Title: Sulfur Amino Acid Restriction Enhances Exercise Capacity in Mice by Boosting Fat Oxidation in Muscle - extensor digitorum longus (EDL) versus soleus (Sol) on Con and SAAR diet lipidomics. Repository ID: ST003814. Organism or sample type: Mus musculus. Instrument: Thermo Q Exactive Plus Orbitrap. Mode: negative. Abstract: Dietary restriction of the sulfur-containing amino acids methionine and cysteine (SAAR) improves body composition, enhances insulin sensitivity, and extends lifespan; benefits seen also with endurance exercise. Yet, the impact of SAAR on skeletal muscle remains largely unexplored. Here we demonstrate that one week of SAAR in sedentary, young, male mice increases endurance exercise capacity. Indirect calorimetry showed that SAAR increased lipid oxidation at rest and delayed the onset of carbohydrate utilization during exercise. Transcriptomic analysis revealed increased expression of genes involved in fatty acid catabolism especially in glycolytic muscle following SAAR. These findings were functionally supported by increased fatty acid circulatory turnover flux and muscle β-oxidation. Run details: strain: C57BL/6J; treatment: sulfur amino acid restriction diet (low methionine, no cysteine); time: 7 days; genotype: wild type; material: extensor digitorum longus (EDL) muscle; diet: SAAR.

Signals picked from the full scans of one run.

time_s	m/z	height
950	940.671	2.4e5
950	728.595	1.8e5
951	741.321	1.4e6
951	714.302	8.6e5
952	626.548	2.1e6
952	599.529	1.1e6
952	810.563	4.7e5
952	609.558	2.5e5
952	563.552	2.3e5
952	861.642	2.1e5
952	699.519	2.0e5
954	623.574	1.3e7
954	728.561	3.4e6
954	751.574	3.3e6
954	723.538	3.9e5
954	884.683	2.3e5
954	754.548	2.1e5
954	786.518	1.9e5
954	638.573	1.9e5
954	819.792	1.9e5
954	813.538	1.2e5
955	847.823	1.4e5
957	651.521	2.0e5
958	778.575	1.7e5
961	727.529	2.9e5
961	847.691	1.9e5
961	675.667	1.5e5
962	842.673	4.6e5
962	818.628	2.2e5
964	836.640	2.4e5
964	800.661	1.2e5
964	874.709	1.2e5
965	868.689	9.0e5
965	860.684	4.7e5
965	802.575	2.4e5
965	871.662	1.5e5
965	950.693	1.4e5
967	707.668	2.7e6
967	710.643	5.8e5
967	844.644	4.5e5
967	859.691	2.8e5
967	677.537	1.7e5
968	683.625	2.5e5
969	848.639	1.6e5
969	973.810	1.4e5
971	395.389	1.6e6
971	997.855	6.9e5
971	872.684	2.6e5
971	649.590	1.4e5
974	807.632	1.4e5
975	727.637	2.1e7
975	730.612	3.0e6
975	703.592	1.7e6
975	827.597	9.0e5
975	713.621	4.0e5
975	951.886	2.9e5
975	652.587	1.9e5
975	844.686	1.7e5
975	979.791	1.2e5
976	923.854	2.9e5
976	728.264	1.2e5
978	627.521	2.4e5
978	806.609	1.3e5
982	856.688	1.4e5
983	776.417	1.0e6
985	653.537	3.4e5
988	873.707	1.0e6
988	849.663	1.9e5
988	955.710	1.4e5
989	654.606	2.4e5
990	886.699	2.1e6
990	862.655	1.2e6
990	826.676	5.2e5
990	889.672	3.5e5
990	968.703	3.0e5
990	754.591	1.8e5
992	704.622	1.5e5
995	766.377	6.0e6
995	769.351	2.1e6
995	742.333	1.4e6
995	409.405	4.9e5
995	990.627	1.2e5
996	651.605	5.5e6
996	654.579	5.6e5
996	627.560	3.7e5
997	679.553	2.7e5
997	962.596	1.5e5
999	703.553	1.7e5
999	717.713	1.2e5
1000	981.869	1.4e5
1002	870.704	1.5e6
1002	846.660	8.5e5
1002	873.676	2.4e5
1002	952.708	2.1e5
1002	902.685	1.8e5
1002	810.679	1.5e5
1004	888.714	2.9e5
1004	735.697	2.6e5
1004	864.670	1.6e5
1009	967.881	1.8e5
